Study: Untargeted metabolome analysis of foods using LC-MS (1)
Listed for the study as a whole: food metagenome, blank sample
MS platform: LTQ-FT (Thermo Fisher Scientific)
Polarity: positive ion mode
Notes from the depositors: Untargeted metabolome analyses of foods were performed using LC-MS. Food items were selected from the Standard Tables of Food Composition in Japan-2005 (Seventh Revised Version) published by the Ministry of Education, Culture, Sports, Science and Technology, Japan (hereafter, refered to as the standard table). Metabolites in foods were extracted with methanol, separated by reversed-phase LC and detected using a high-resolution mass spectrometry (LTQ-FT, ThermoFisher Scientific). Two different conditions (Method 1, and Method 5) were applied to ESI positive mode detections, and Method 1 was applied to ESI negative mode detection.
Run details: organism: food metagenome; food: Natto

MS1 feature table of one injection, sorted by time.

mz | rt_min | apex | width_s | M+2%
780.387 | 30.73 | 4.2e6 | 83 | -
449.747 | 30.73 | 1.6e6 | 16 | -
295.165 | 30.73 | 1.5e6 | 80 | -
389.203 | 30.80 | 2.7e6 | 20 | -
302.207 | 30.80 | 1.8e6 | 20 | -
396.176 | 30.93 | 1.5e6 | 16 | -
621.323 | 30.93 | 1.3e6 | 24 | -
533.256 | 31.06 | 3.2e6 | 20 | -
229.154 | 31.06 | 2.3e6 | 28 | -
462.219 | 31.06 | 1.8e6 | 20 | -
483.729 | 31.06 | 1.7e6 | 20 | -
679.261 | 31.06 | 1.5e6 | 16 | -
804.388 | 31.13 | 2.2e6 | 20 | -
518.246 | 31.13 | 1.4e6 | 78 | -
253.118 | 31.13 | 1.4e6 | 20 | -
433.192 | 31.19 | 1.5e6 | 20 | -
530.236 | 31.26 | 2.9e6 | 16 | -
399.260 | 31.26 | 1.3e6 | 59 | -
231.170 | 31.32 | 5.8e6 | 54 | -
518.751 | 31.32 | 3.2e6 | 16 | -
1036.495 | 31.32 | 2.3e6 | 12 | -
897.467 | 31.39 | 3.0e6 | 27 | 14
482.297 | 31.39 | 2.2e6 | 43 | -
401.287 | 31.39 | 2.1e6 | 16 | -
543.313 | 31.45 | 5.0e6 | 16 | -
310.139 | 31.45 | 1.7e6 | 35 | -
401.239 | 31.52 | 4.3e6 | 19 | -
462.219 | 31.52 | 3.2e6 | 15 | -
294.144 | 31.58 | 2.0e6 | 19 | -
429.234 | 31.64 | 2.1e7 | 19 | -
463.219 | 31.64 | 2.8e6 | 19 | -
804.387 | 31.64 | 1.3e6 | 38 | -
263.142 | 31.71 | 5.3e6 | 19 | -
474.291 | 31.71 | 1.7e6 | 15 | -
769.408 | 31.84 | 2.9e7 | 31 | 10
223.108 | 31.84 | 3.5e6 | 19 | -
403.255 | 31.84 | 3.2e6 | 15 | -
872.398 | 31.84 | 1.6e6 | 15 | -
734.347 | 31.84 | 1.5e6 | 31 | -
697.304 | 31.90 | 3.1e6 | 15 | -
